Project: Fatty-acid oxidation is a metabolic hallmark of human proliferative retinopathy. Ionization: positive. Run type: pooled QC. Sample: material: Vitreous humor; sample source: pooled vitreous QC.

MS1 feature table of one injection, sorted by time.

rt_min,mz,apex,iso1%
10.65,217.107,6.7e5,-
10.67,170.093,8.2e5,-
10.75,184.986,3.7e5,-
10.77,159.150,1.4e5,-
10.78,214.085,9.4e4,-
10.79,146.165,1.2e5,-
10.81,260.198,9.0e4,-
10.81,149.024,8.0e5,-
10.83,217.107,7.0e5,-
10.84,103.956,5.3e5,-
10.84,121.966,4.5e5,-
10.84,145.986,2.8e5,-
10.84,105.954,2.7e5,-
10.84,123.965,2.0e5,-
10.84,147.984,1.0e5,-
10.84,147.993,8.7e4,-
10.84,273.041,8.0e4,-
10.94,125.986,1.5e6,-
10.94,90.977,8.4e4,-
10.95,173.081,1.1e5,-
10.95,246.182,1.5e5,17
10.99,113.964,6.3e5,-
11.07,182.962,1.1e5,-
11.07,214.085,9.2e4,-
11.09,205.155,5.3e5,8
11.09,125.986,1.3e6,-
11.12,184.986,3.9e5,-
11.15,125.987,1.4e6,-
11.15,149.024,8.6e5,-
11.16,214.085,1.1e5,-
11.17,173.081,9.8e4,-
11.18,125.987,1.4e6,-
11.18,214.095,1.0e5,-
11.19,144.982,1.6e6,-
11.21,184.986,3.8e5,-
11.21,214.086,8.5e4,-
11.27,224.012,9.7e4,-
11.28,159.969,5.5e5,3
11.28,138.996,5.4e5,-
11.28,154.991,2.5e5,-
11.29,139.964,2.6e5,-
11.29,97.969,1.9e5,-
11.29,287.890,1.7e5,-
11.30,129.102,3.0e5,-
11.38,144.982,1.5e6,-
11.39,217.107,7.2e5,-
11.39,173.081,1.2e5,-
11.43,130.087,1.9e5,-
11.48,125.987,1.4e6,-
11.49,146.981,8.6e5,-
11.50,217.107,6.9e5,-
11.50,214.085,1.1e5,-
11.56,125.987,1.4e6,-
11.56,173.081,1.1e5,-
11.57,149.024,8.2e5,-
11.66,141.001,1.1e6,-
11.68,125.986,1.3e6,-
11.69,357.250,8.4e4,-
11.70,179.129,1.6e5,21
11.83,214.086,8.9e4,-
11.84,125.987,1.3e6,-
11.88,214.085,1.0e5,-
11.91,125.987,1.3e6,-
11.91,149.024,8.2e5,-
11.91,217.107,7.1e5,-
11.94,184.074,1.9e5,-
11.98,214.094,9.1e4,-
11.99,173.081,9.6e4,-
12.04,217.107,6.5e5,-
12.04,214.084,8.9e4,-
12.07,214.085,1.1e5,-
12.09,173.081,9.5e4,-
12.10,217.107,6.8e5,-
12.11,214.085,1.2e5,-
12.17,125.987,1.3e6,-
12.24,214.085,1.4e5,-
12.29,125.987,1.3e6,-
12.29,217.107,6.4e5,-
12.39,141.001,1.0e6,-
12.39,149.024,8.3e5,-
12.39,217.107,7.5e5,-
12.39,173.081,9.7e4,-
12.53,217.107,6.3e5,-
12.55,125.987,1.2e6,-
12.59,141.001,1.1e6,-
12.61,173.081,9.4e4,-
12.62,214.085,1.1e5,-
12.75,125.987,1.3e6,-
12.75,217.107,7.0e5,-
12.75,173.081,9.9e4,-
12.80,214.085,1.2e5,-
12.87,84.960,3.7e5,-
12.88,173.081,1.1e5,-
12.89,214.085,1.1e5,-
12.92,125.987,1.2e6,-
12.93,114.092,5.8e5,-
12.97,214.085,1.1e5,-
13.00,217.107,6.8e5,-
13.06,217.107,7.1e5,-
13.07,214.085,1.1e5,-
